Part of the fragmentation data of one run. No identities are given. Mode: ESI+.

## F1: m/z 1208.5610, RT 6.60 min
mass/charge      height
-----------------------
   110.0699         336
   120.0809         757
   129.1015         651
   136.0756        1000
   159.0959         306
   183.1493         427
   284.1224         640
   422.2151         351
   624.8196         343
   657.1229         319

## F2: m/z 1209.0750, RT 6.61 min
mass/charge      height
-----------------------
   120.0800         829
   129.1034        1000
   136.0744         463
   189.1241         523
   201.1241         368
   226.1189         349
   284.1223         718
   649.5971         372
   684.8621         361
   875.1129         407

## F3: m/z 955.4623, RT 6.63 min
mass/charge      height
-----------------------
   120.0793        1000
   129.1010         704
   159.0911         234
   186.1220         238
   215.1377         211
   216.0940         330
   241.0742         219
   242.1477         209
   259.1063         275
   823.4990         213

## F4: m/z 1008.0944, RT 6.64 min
mass/charge      height
-----------------------
   120.0798        1000
   129.1006         714
   216.0957         321
   259.1050         402
   277.1148         244
   716.4357         442
   716.9357         277
   823.5006         435
   824.0019         456
   840.3819         311

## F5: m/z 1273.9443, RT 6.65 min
mass/charge      height
-----------------------
   110.0704         621
   120.0786        1000
   129.1003         728
   136.0750         830
   203.1036         325
   226.1505         451
   284.1205         411
   632.0733         338
   655.3150         382
   875.4585         344

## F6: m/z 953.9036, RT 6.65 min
mass/charge      height
-----------------------
   120.0800        1000
   129.1013         556
   187.0691         338
   201.1237         230
   215.1363         250
   216.0956         349
   227.1028         229
   259.1046         310
   716.4374         351
   823.5050         242

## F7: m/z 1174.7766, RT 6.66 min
mass/charge      height
-----------------------
   120.0793        1000
   129.1003         941
   216.0942         495
   630.4092         421
   823.4965         539
   823.9985         431
   889.5220         478
   939.5460         404
  1047.0850         547
  1047.5896         511

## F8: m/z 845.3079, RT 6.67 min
mass/charge      height
-----------------------
   120.0792         831
   121.0829         221
   129.1004        1000
   130.0627         196
   136.0743         490
   141.1006         277
   159.0872         347
   183.1494         216
   213.0850         182
   216.0944         229

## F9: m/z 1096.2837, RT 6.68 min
mass/charge      height
-----------------------
   120.0796         855
   129.1000        1000
   136.0720         434
   187.0663         332
   215.0426         358
   215.1371         318
   243.1320         312
   244.0888         315
   284.1228         432
   736.7747         327

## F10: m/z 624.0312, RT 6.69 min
mass/charge      height
-----------------------
   331.9535          23
   393.9702          31
   415.9707          21
   455.9864          33
   475.9924          37
   477.9880          57
   540.0048         142
   558.0132          42
   622.0297        1000
   624.0320          27

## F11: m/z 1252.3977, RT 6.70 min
mass/charge      height
-----------------------
   110.0700         206
   120.0800        1000
   129.1025         578
   136.0777         253
   159.0893         432
   195.1129         200
   200.1038         264
   216.1352         259
   254.1121         237
   284.1226         463

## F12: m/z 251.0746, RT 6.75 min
mass/charge      height
-----------------------
   111.9983         128
   130.0108         187
   149.0237        1000
   150.0259         147
   158.9979          98
   177.0021          82
   195.0115         162
   204.9575          87
   220.9514         107
   225.0446          94

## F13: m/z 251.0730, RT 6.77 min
mass/charge      height
-----------------------
   121.0262         114
   130.0109         158
   148.9670         120
   149.0222        1000
   166.9768          80
   168.9769          80
   178.9769         101
   186.0048          76
   195.0132         152
   240.9637         105

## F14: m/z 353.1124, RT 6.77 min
mass/charge      height
-----------------------
   130.0092         122
   139.0141         173
   149.0226         229
   167.9948         110
   177.0014         182
   186.0063         327
   195.0115        1000
   204.0166         393
   223.0429         170
   251.0197          85

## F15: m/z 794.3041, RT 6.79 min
mass/charge      height
-----------------------
   110.0692         899
   120.0781         989
   129.0993        1000
   136.0729         650
   159.0894         270
   199.1057         213
   213.0810         323
   237.1276         265
   266.1577         212
   350.2105         205

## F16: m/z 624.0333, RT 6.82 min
mass/charge      height
-----------------------
   393.9703          32
   413.9757          30
   415.9719          22
   455.9867          34
   475.9933          30
   477.9879          55
   540.0046         139
   558.0157          42
   622.0291        1000
   624.0319          22

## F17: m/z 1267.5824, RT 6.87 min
mass/charge      height
-----------------------
   120.0797         269
   129.1009        1000
   136.0734         218
   204.0838         249
   211.1447         215
   284.1233         274
   542.2299         236
   685.1254         228
   730.8745         205
   940.3510         225

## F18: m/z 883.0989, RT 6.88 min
mass/charge      height
-----------------------
   110.0712         213
   120.0800         792
   129.1019        1000
   136.0737         437
   183.1113         224
   187.0703         255
   201.1222         193
   216.0967         249
   217.0976         213
   249.1205         201

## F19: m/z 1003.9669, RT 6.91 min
mass/charge      height
-----------------------
   120.0825         551
   129.1019        1000
   136.0752         437
   159.0894         276
   168.0671         256
   183.1412         277
   185.1615         281
   259.1035         259
   889.0318         259
  1003.9734         284

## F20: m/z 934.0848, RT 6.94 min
mass/charge      height
-----------------------
   101.0687         307
   104.0524         359
   110.0705         394
   120.0815         888
   129.1016        1000
   136.0749         626
   159.0907         564
   213.0858         366
   226.1170         386
   344.1698         334

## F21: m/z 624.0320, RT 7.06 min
mass/charge      height
-----------------------
   393.9698          29
   413.9752          22
   415.9718          20
   455.9851          34
   475.9926          34
   477.9887          56
   540.0063         127
   558.0145          46
   622.0295        1000
   624.0319          22

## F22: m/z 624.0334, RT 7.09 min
mass/charge      height
-----------------------
   393.9715          34
   413.9756          25
   415.9690          28
   455.9859          27
   475.9933          30
   477.9884          51
   540.0051         127
   558.0152          40
   622.0294        1000
   624.0321          33

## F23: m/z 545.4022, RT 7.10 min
mass/charge      height
-----------------------
   113.0653          75
   152.0576         153
   209.0644          83
   233.0777          76
   246.0600          76
   286.8146          80
   308.8374          83
   370.9201          88
   378.2372          86
   545.4019        1000

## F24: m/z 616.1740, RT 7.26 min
mass/charge      height
-----------------------
   129.1014          58
   196.0969          45
   304.9095          46
   443.2217          45
   540.0055          46
   555.1754          50
   557.1617         392
   558.1646         112
   559.1614          49
   616.1748        1000

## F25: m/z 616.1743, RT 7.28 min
mass/charge      height
-----------------------
   498.1454          54
   544.0942          17
   555.1678          30
   556.1796          16
   557.1613         398
   558.1620         129
   559.1691          65
   601.1412          30
   614.1800         108
   616.1742        1000

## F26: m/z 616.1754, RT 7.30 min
mass/charge      height
-----------------------
   413.9701          10
   498.1475          38
   499.1495          17
   555.1669          43
   556.1696          19
   557.1613         493
   558.1663         146
   559.1664          21
   614.1777          85
   616.1744        1000

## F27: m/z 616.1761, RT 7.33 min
mass/charge      height
-----------------------
   498.1502          38
   499.1484          13
   543.1428          16
   555.1663          32
   556.1746          12
   557.1622         443
   558.1650         169
   559.1692          32
   614.1810          79
   616.1758        1000

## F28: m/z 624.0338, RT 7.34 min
mass/charge      height
-----------------------
   331.9530          20
   393.9697          30
   455.9862          32
   475.9908          27
   477.9884          55
   540.0046         148
   541.0069          23
   558.0159          45
   622.0292        1000
   624.0325          25

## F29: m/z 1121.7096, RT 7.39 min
mass/charge      height
-----------------------
   120.0801         694
   129.1018         478
   136.0755         959
   183.1498         491
   244.0935         548
   315.1280         603
   326.1702        1000
   454.2278         490
   794.3997         642
   907.4893         586

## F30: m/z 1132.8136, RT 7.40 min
mass/charge      height
-----------------------
   120.0793         610
   129.1008         717
   136.0753        1000
   183.1491         443
   204.1336         707
   284.1950         416
   326.1711         651
   454.2250         424
   795.4042         407
   907.4893         694

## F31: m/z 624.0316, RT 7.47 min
mass/charge      height
-----------------------
   331.9521          24
   393.9696          31
   413.9745          29
   455.9872          34
   475.9927          37
   477.9879          54
   540.0054         135
   558.0157          47
   622.0295        1000
   624.0316          28

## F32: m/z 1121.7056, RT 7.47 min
mass/charge      height
-----------------------
   120.0799         750
   129.1019         968
   136.0752         854
   183.1481         470
   204.1329         510
   244.0927         458
   326.1729        1000
   631.3453         570
   794.4004         661
  1020.5668         578

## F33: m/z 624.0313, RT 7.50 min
mass/charge      height
-----------------------
   393.9694          32
   413.9769          24
   415.9713          24
   455.9878          26
   475.9924          28
   477.9885          58
   540.0048         131
   558.0157          46
   622.0288        1000
   624.0314          24

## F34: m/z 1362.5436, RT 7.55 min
mass/charge      height
-----------------------
   120.0816         259
   272.1714         276
   302.0802         725
   320.0909         431
   415.1643         534
   433.1728         462
   484.2501        1000
   562.2153         348
   644.2800         456
   761.3113         292

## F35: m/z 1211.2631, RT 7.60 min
mass/charge      height
-----------------------
   120.0807         545
   272.1715         304
   284.0699         402
   302.0803        1000
   320.0898         469
   415.1627         763
   433.1729         444
   484.2485         888
   562.2161         381
   644.2795         440

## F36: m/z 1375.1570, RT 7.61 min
mass/charge      height
-----------------------
   284.0674         212
   302.0812         532
   320.0895         250
   415.1641         472
   433.1747         424
   484.2480        1000
   485.2499         231
   562.2216         273
   644.2850         261
   645.2821         286

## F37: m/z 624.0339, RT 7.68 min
mass/charge      height
-----------------------
   393.9699          37
   413.9759          21
   415.9712          22
   455.9858          22
   475.9937          31
   477.9880          53
   540.0050         145
   558.0160          35
   622.0291        1000
   624.0334          22

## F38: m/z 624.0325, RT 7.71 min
mass/charge      height
-----------------------
   393.9703          37
   413.9754          26
   415.9713          24
   455.9871          33
   475.9926          29
   477.9883          47
   540.0051         124
   558.0166          46
   622.0292        1000
   624.0320          26

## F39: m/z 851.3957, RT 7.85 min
mass/charge      height
-----------------------
   120.0819         270
   129.1012         415
   136.0745         231
   159.0911         126
   183.1487         145
   199.1084         150
   239.1436         117
   397.2215         106
   437.1926        1000
   438.1992         206

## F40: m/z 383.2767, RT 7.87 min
mass/charge      height
-----------------------
   107.0532         137
   109.1017         121
   159.0760         365
   163.1128         143
   192.8760         113
   223.1472         105
   252.0832         106
   273.8592         111
   276.9467         108
   383.2776        1000

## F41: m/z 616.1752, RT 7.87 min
mass/charge      height
-----------------------
   105.9788         144
   263.1373         142
   340.4163         146
   439.9306         155
   498.1570         204
   554.7971         144
   557.1575         848
   558.1641         287
   582.8655         163
   616.1735        1000

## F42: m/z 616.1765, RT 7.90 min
mass/charge      height
-----------------------
   269.8638         113
   270.8640         115
   274.9357         115
   280.9004         121
   331.8702         113
   540.0266         197
   556.1802         149
   557.1625         441
   614.1724         211
   616.1727        1000

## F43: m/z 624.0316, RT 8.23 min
mass/charge      height
-----------------------
   393.9704          30
   413.9745          17
   415.9701          18
   455.9863          24
   475.9922          28
   477.9881          50
   540.0054         129
   558.0149          39
   622.0291        1000
   624.0322          29

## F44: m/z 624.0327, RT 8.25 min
mass/charge      height
-----------------------
   393.9701          29
   413.9767          22
   455.9863          25
   475.9921          35
   477.9888          54
   540.0051         127
   541.0079          20
   558.0154          34
   622.0287        1000
   624.0325          21

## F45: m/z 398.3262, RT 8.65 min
mass/charge      height
-----------------------
    98.9614          94
   115.9630         207
   117.9604         124
   135.1174          89
   144.1042         148
   247.9297         104
   296.2931          91
   339.2518         187
   351.9699          93
   398.3236        1000

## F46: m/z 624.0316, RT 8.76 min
mass/charge      height
-----------------------
   393.9693          30
   413.9772          26
   415.9714          21
   455.9858          35
   475.9928          45
   477.9892          48
   540.0047         110
   558.0154          47
   622.0289        1000
   624.0320          24

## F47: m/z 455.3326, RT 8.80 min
mass/charge      height
-----------------------
   197.9497          57
   233.0899          46
   233.8918          49
   256.2726          47
   341.3080          48
   348.2987          46
   357.7362          49
   363.7944          46
   392.7449          49
   455.3322        1000

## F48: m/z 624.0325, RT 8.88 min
mass/charge      height
-----------------------
   393.9692          29
   413.9765          16
   415.9725          21
   455.9854          37
   475.9919          25
   477.9899          43
   540.0060         129
   558.0147          36
   622.0289        1000
   624.0334          26

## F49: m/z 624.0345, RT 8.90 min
mass/charge      height
-----------------------
   351.9583          20
   393.9687          32
   413.9777          22
   475.9937          25
   477.9875          43
   540.0045         113
   541.0061          23
   558.0149          40
   622.0285        1000
   624.0332          21

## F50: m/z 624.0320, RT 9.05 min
mass/charge      height
-----------------------
   393.9696          43
   413.9752          26
   415.9717          28
   475.9924          30
   477.9875          57
   540.0049         125
   541.0062          24
   558.0148          51
   622.0285        1000
   624.0328          25

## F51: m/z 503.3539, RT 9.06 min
mass/charge      height
-----------------------
   161.0022         180
   184.0687         145
   197.0893         120
   243.8915         123
   279.0213         129
   319.1077         113
   329.0193         126
   344.9052         115
   437.9940         120
   503.3518        1000

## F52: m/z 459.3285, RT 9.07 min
mass/charge      height
-----------------------
   140.9985          64
   155.0083          55
   239.8512          57
   281.0505          62
   289.9980          54
   315.9943          56
   320.8643          73
   329.8168          61
   330.0226          57
   459.3272        1000

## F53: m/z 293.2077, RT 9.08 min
mass/charge      height
-----------------------
   115.9630        1000
   117.9603         571
   119.9708         174
   124.9114         161
   133.9699         191
   140.9956         258
   154.9415         161
   227.0224         202
   236.8958         174
   270.0795         155

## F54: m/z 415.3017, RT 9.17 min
mass/charge      height
-----------------------
   167.0996          50
   170.9891          50
   184.0719         122
   194.9715          50
   307.8011          65
   313.8602          60
   340.3284          52
   343.2647          52
   349.8304          63
   415.3015        1000

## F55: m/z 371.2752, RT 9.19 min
mass/charge      height
-----------------------
   161.0048         102
   173.1298         112
   194.9426         149
   198.0366         126
   211.0178         106
   222.0411         131
   267.8401         106
   280.8119         128
   309.9845         120
   371.2754        1000

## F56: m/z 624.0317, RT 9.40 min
mass/charge      height
-----------------------
   393.9702          32
   413.9767          25
   415.9716          20
   455.9862          24
   475.9936          32
   477.9876          63
   540.0050         122
   558.0164          41
   622.0292        1000
   624.0334          24

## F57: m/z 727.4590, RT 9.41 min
mass/charge      height
-----------------------
   129.1006          84
   136.0754          83
   159.0910          83
   171.1503          64
   184.0738          86
   245.0758          93
   282.8696          67
   337.2737         100
   382.1598          68
   727.4590        1000

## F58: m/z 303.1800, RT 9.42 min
mass/charge      height
-----------------------
   121.0133        1000
   137.0087         565
   153.0016         489
   154.0043         167
   156.9987         133
   171.0144         351
   203.0908         137
   219.0864         225
   221.1014         155
   237.0915         173

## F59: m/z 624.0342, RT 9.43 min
mass/charge      height
-----------------------
   393.9698          35
   413.9741          25
   415.9720          22
   455.9886          27
   475.9924          33
   477.9879          59
   540.0050         125
   541.0079          22
   558.0139          36
   622.0285        1000

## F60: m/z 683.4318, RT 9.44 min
mass/charge      height
-----------------------
   129.1023          63
   130.1119          53
   132.0820          80
   152.1435          53
   159.0931         109
   169.0581          51
   435.2061          53
   538.3237          50
   622.0363          78
   683.4302        1000

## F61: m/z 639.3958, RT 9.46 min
mass/charge      height
-----------------------
   121.0628          31
   184.0691         220
   246.0529          40
   265.0484          32
   295.9814          39
   382.4061          37
   402.8939          34
   403.8560          33
   528.1342          33
   639.3966        1000

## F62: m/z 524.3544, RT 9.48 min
mass/charge      height
-----------------------
   104.1036         286
   124.9965          88
   166.0591          31
   184.0676        1000
   185.0700          58
   258.1010          30
   341.2939          84
   506.3407          54
   507.3474          22
   524.3521         188

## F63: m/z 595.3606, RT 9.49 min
mass/charge      height
-----------------------
   110.0680          33
   149.0207          37
   155.0605          61
   301.1292          92
   317.1035          40
   318.1116          43
   387.9048          34
   394.8504          32
   462.1197          33
   595.3634        1000

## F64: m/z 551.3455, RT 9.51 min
mass/charge      height
-----------------------
   184.0710         105
   186.0879          49
   230.9254          39
   248.8948          38
   271.1514          32
   301.1351          35
   427.6741          38
   465.2451          40
   538.9708          29
   551.3439        1000

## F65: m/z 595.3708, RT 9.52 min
mass/charge      height
-----------------------
   113.1102          94
   149.0201         112
   193.9956          67
   216.0395          65
   297.0704         100
   302.1507          83
   319.2150          85
   498.3452          66
   511.8047          78
   595.3703        1000

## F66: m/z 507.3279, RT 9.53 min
mass/charge      height
-----------------------
   129.0664          24
   133.0853          26
   200.1009          25
   243.1206          28
   283.1404          23
   339.2869          46
   381.1829          54
   421.2161          45
   422.2184          31
   507.3270        1000

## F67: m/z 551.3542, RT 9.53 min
mass/charge      height
-----------------------
   115.0779          37
   147.0334          33
   176.9984          40
   184.0746         172
   199.0980          33
   229.9291          64
   234.9265          38
   300.1248          33
   385.7584          41
   551.3530        1000

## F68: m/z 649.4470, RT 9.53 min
mass/charge      height
-----------------------
   129.1010          43
   184.0722         426
   185.0777          49
   198.1651          25
   251.9285          26
   315.1926          28
   453.5468          26
   494.3149          35
   551.4312          25
   649.4471        1000

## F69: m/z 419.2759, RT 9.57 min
mass/charge      height
-----------------------
   127.0107          30
   142.0595          42
   149.0231          43
   156.9646          35
   161.9697          31
   293.1354          93
   294.1357          39
   333.1729          31
   409.0058          33
   419.2759        1000

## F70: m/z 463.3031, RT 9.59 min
mass/charge      height
-----------------------
   127.9848          61
   142.0627          64
   156.0715          62
   292.9744          47
   294.3146         229
   312.3221          73
   334.3774          44
   392.2860          63
   448.3213          55
   463.3008        1000

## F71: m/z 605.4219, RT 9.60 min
mass/charge      height
-----------------------
   101.0746         105
   184.0724         513
   292.1142         104
   301.1346         157
   330.8609         110
   355.1507         114
   439.7723         119
   487.7334         134
   495.2690         114
   605.4216        1000

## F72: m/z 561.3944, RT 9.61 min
mass/charge      height
-----------------------
   143.9562          45
   152.0578          50
   202.0145          48
   208.0685          46
   286.0547          54
   368.7912          45
   424.7957          50
   498.9121          45
   503.3084          45
   561.3951        1000

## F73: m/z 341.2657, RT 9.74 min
mass/charge      height
-----------------------
    98.9694          97
   167.0150         104
   179.0195          98
   199.0240         115
   204.0340         112
   228.0437         111
   301.1350         104
   321.2109         243
   322.2120         161
   341.2667        1000

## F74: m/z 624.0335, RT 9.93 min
mass/charge      height
-----------------------
   331.9543          21
   393.9703          29
   413.9779          24
   455.9857          36
   475.9918          40
   477.9878          58
   540.0051         130
   558.0148          47
   622.0289        1000
   624.0312          31

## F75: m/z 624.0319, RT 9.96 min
mass/charge      height
-----------------------
   331.9535          21
   393.9708          32
   413.9773          17
   455.9865          33
   475.9928          22
   477.9889          43
   540.0051         121
   558.0145          45
   622.0285        1000
   624.0305          21

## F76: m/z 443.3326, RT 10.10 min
mass/charge      height
-----------------------
   118.9959         119
   143.0120         130
   143.9501         125
   161.1638         118
   188.9350         130
   200.0332         116
   265.2665         125
   273.9777         137
   325.1980         144
   443.3315        1000

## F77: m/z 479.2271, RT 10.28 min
mass/charge      height
-----------------------
   112.9998          33
   116.0631          37
   139.9925          32
   160.9760          51
   267.0663          33
   323.2294          35
   361.2036          38
   375.2242          35
   435.1491          35
   479.2270        1000

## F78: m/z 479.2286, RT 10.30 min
mass/charge      height
-----------------------
    95.0829          89
   116.9707          75
   160.9736         122
   177.0196          76
   178.9766          74
   210.0054          80
   250.0014          73
   359.2088         123
   392.8457          75
   479.2270        1000

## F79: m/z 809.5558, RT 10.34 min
mass/charge      height
-----------------------
    78.8739          60
   129.1032         131
   146.9780          61
   159.0968          73
   184.0728        1000
   185.0770         120
   201.1208          85
   204.0869          90
   226.1175          68
   809.5587         432

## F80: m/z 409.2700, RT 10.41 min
mass/charge      height
-----------------------
    97.9679         160
   112.9995        1000
   141.9593         257
   155.0141         119
   156.0229         120
   159.9684         130
   169.0262         879
   170.0318         135
   184.0186         148
   188.0112         178

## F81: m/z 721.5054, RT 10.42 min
mass/charge      height
-----------------------
   157.1041         102
   184.0741         464
   211.1795          97
   364.6989         106
   460.1834         105
   482.7636         115
   485.2431          99
   510.8189         102
   578.5354         140
   721.5044        1000

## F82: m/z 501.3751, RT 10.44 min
mass/charge      height
-----------------------
   136.0599          37
   174.0804          34
   208.9438          38
   259.1093          39
   264.9719          31
   267.8855          36
   416.7914          41
   426.3250          32
   495.9991          40
   501.3748        1000

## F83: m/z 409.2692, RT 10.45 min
mass/charge      height
-----------------------
   113.0004        1000
   114.0057          59
   117.9358          60
   141.9584         136
   142.0073          81
   159.9810          98
   169.0253         982
   170.0020          64
   170.0267         108
   177.0090          62

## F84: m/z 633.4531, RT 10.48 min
mass/charge      height
-----------------------
   169.0633          49
   184.0683          59
   193.0527          50
   204.8922          54
   259.0006          44
   301.8492          44
   305.2574          45
   310.9581          54
   631.3856          56
   633.4539        1000

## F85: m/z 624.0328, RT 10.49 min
mass/charge      height
-----------------------
   393.9686          34
   415.9716          22
   455.9841          32
   475.9925          24
   477.9883          57
   540.0048         141
   541.0078          21
   558.0161          50
   622.0284        1000
   624.0326          24

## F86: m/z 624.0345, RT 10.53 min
mass/charge      height
-----------------------
   393.9708          29
   413.9760          18
   415.9712          24
   455.9862          20
   475.9911          28
   477.9884          54
   540.0052         103
   541.0079          27
   558.0145          39
   622.0290        1000

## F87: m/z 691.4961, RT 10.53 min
mass/charge      height
-----------------------
   136.0623          45
   153.9387          42
   184.0724         200
   285.1980          40
   426.6947          45
   455.8018          45
   491.2915          42
   605.2528          42
   649.9639          45
   691.4945        1000

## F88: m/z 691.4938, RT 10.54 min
mass/charge      height
-----------------------
   155.0159          27
   184.0718         120
   200.1373          27
   276.9403          28
   282.1247          44
   353.2243          32
   360.2486          29
   459.7956          34
   668.0121          30
   691.4949        1000

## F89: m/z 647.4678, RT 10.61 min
mass/charge      height
-----------------------
   135.1133          33
   184.0752         100
   199.2104          32
   213.1571          26
   238.1765          34
   380.9021          27
   396.2138          26
   535.1005          26
   547.7224          28
   647.4692        1000

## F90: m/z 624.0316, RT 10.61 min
mass/charge      height
-----------------------
   331.9532          22
   393.9695          32
   413.9778          28
   455.9874          30
   475.9933          27
   477.9881          57
   540.0046         135
   558.0151          49
   622.0289        1000
   624.0314          30

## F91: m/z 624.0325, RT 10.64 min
mass/charge      height
-----------------------
   331.9522          21
   393.9703          30
   415.9699          21
   455.9875          34
   475.9920          32
   477.9873          55
   540.0050         156
   558.0170          49
   622.0292        1000
   624.0304          26

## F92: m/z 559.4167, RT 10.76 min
mass/charge      height
-----------------------
   112.0531          18
   153.0226          14
   181.0303          13
   215.1233          13
   293.9756          14
   392.8812          14
   453.8222          16
   498.0954          17
   529.1074          13
   559.4163        1000

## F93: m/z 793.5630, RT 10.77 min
mass/charge      height
-----------------------
   120.0809          30
   129.0995          47
   184.0731         210
   186.0797          42
   260.1375          30
   391.2007          32
   466.2369          32
   605.5472          63
   606.5441          57
   793.5625        1000

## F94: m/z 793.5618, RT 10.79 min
mass/charge      height
-----------------------
   129.1036          54
   184.0727         375
   185.0758          43
   201.1227          40
   262.1902          35
   268.2826          36
   373.2401          37
   605.5435         105
   606.5504          36
   793.5631        1000

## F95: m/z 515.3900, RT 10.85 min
mass/charge      height
-----------------------
   130.9703          19
   191.0884          17
   202.0228          18
   203.0242          19
   238.8854          18
   239.2388          18
   313.0927          18
   366.0361          19
   425.8200          21
   515.3897        1000

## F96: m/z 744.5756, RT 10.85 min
mass/charge      height
-----------------------
   120.0791         121
   184.0724         927
   257.2478         247
   265.2505         133
   310.3124         128
   603.5336         288
   604.5286         130
   605.5461        1000
   606.5529         262
   607.5595         151

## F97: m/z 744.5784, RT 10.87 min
mass/charge      height
-----------------------
   184.0724        1000
   185.0756         109
   213.2195         139
   257.2466         185
   267.2708         123
   301.2751         149
   603.5352         251
   604.5341         275
   605.5466         956
   606.5489         318

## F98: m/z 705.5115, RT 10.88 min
mass/charge      height
-----------------------
   184.0721          60
   184.1702          24
   226.1533          31
   313.2679          25
   340.2883          28
   340.3246          25
   340.3796          26
   376.3203          41
   380.1689          29
   705.5099        1000

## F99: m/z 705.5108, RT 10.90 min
mass/charge      height
-----------------------
   110.0756          14
   120.0843          14
   138.0309          14
   184.0700          62
   217.0807          14
   279.2673          14
   339.2849          18
   342.2968          16
   377.3170          18
   705.5110        1000

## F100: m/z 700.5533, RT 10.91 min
mass/charge      height
-----------------------
   131.1132         724
   169.1954        1000
   177.1132         736
   184.0749         620
   213.2226         853
   221.1381         601
   257.2472         963
   258.2438         761
   339.2900         859
   411.9078         546

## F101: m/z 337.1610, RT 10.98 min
mass/charge      height
-----------------------
   130.9988         467
   152.9951         503
   154.9965         579
   159.0109         556
   165.0166         413
   170.9910         978
   174.9853         577
   184.9814         449
   185.0109         737
   189.0011        1000

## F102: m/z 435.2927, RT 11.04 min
mass/charge      height
-----------------------
   113.0011         644
   114.0032          61
   139.0131          56
   169.0287        1000
   170.0306          62
   184.0739         101
   214.8087          53
   240.1072          55
   350.6971          54
   433.3401          76

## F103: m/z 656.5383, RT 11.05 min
mass/charge      height
-----------------------
    97.1030         304
   169.1982        1000
   175.1353         258
   177.1160         293
   193.1467         328
   204.0851         246
   213.2220         487
   257.2492         501
   301.2782         516
   447.3734         374

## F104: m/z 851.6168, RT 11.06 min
mass/charge      height
-----------------------
   120.0816          25
   136.0795          21
   184.0770          41
   214.2323          23
   224.1434          22
   237.9560          20
   261.1554          18
   493.2699          21
   724.3280          19
   851.6157        1000

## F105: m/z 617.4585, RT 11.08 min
mass/charge      height
-----------------------
   289.9420          13
   331.9525          19
   373.9686          16
   413.9768          22
   415.9737          20
   475.9987          25
   477.9881          19
   540.0059          30
   558.0182          20
   617.4581        1000

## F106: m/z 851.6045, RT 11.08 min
mass/charge      height
-----------------------
   120.0826          21
   138.0543          27
   169.0969          24
   183.1466          24
   184.0703          33
   229.1178          30
   301.0038          23
   453.2042          22
   553.9595          25
   851.6046        1000

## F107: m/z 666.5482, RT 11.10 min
mass/charge      height
-----------------------
   136.0785         105
   196.9304         115
   384.0780         101
   432.9089         109
   460.5246         121
   540.0068         108
   544.2526         105
   622.0275        1000
   663.4919         372
   664.4976         145

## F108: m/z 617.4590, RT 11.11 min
mass/charge      height
-----------------------
   289.9411           9
   291.2384           7
   331.9515          12
   393.9711           7
   455.9901           6
   475.9926          12
   517.9917           7
   540.0034          36
   558.0126           6
   617.4592        1000

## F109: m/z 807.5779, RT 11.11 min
mass/charge      height
-----------------------
   117.0976          17
   125.0003          20
   146.9821          40
   184.0736         484
   185.0742          35
   207.9967          18
   625.5054          21
   684.3968          18
   747.4775          19
   807.5771        1000

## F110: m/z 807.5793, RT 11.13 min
mass/charge      height
-----------------------
   125.0022          18
   129.1020          23
   146.9826          13
   184.0727         356
   185.0746          17
   339.1634          12
   395.1935          10
   412.8928          10
   626.5244          14
   807.5786        1000

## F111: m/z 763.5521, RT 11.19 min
mass/charge      height
-----------------------
    98.9831          15
   125.0004          20
   184.0733        1000
   185.0748          81
   186.0793          16
   431.2395          13
   496.3424          11
   760.5794          56
   761.5875          30
   763.5519         576

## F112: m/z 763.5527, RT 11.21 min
mass/charge      height
-----------------------
   125.0009          23
   158.9657          11
   184.0735         762
   185.0761          85
   186.0778          33
   496.3359           9
   577.5123          13
   760.5836          31
   761.5841          36
   763.5524        1000

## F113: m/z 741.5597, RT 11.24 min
mass/charge      height
-----------------------
   117.0882         239
   169.1910         387
   177.1081         337
   184.0704        1000
   213.2169         333
   214.2156         300
   257.2423         327
   601.5035         225
   603.5196         560
   604.5254         324

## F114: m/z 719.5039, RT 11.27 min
mass/charge      height
-----------------------
   130.0582          19
   184.0670          67
   241.1204          13
   293.2143          12
   319.2477          13
   339.2815          17
   452.1463          13
   517.7866          13
   577.4974          22
   719.5052        1000

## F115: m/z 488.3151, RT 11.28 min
mass/charge      height
-----------------------
   189.8759         144
   204.9346         144
   207.0887         153
   209.9187         144
   236.1614         148
   265.1746         160
   379.8944         164
   434.1834         166
   485.8422         162
   488.3157        1000

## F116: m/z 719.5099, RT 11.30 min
mass/charge      height
-----------------------
   184.0704          26
   186.1226           7
   248.0449           7
   359.1510           8
   453.4396           7
   524.1966           7
   567.8013           7
   577.5066           9
   676.3148           7
   719.5106        1000

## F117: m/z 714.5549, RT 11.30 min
mass/charge      height
-----------------------
   117.0888         362
   133.0817         521
   169.1920         859
   170.1929         328
   175.1291         452
   177.1064         388
   213.2163         516
   221.1329         353
   257.2404         548
   301.2650        1000

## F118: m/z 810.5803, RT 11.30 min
mass/charge      height
-----------------------
   146.9777         138
   184.0689        1000
   185.0734          46
   625.4988         103
   626.5064          32
   749.4915          58
   750.4947          33
   807.5593          42
   808.5629         118
   810.5776         112

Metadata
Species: Homo sapiens
MS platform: maXis
Preparation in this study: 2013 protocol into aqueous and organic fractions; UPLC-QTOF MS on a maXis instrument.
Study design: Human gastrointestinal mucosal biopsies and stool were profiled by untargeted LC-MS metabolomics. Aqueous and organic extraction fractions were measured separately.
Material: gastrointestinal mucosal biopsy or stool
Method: aqueous extract, maXis
Data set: Human dataset
Repository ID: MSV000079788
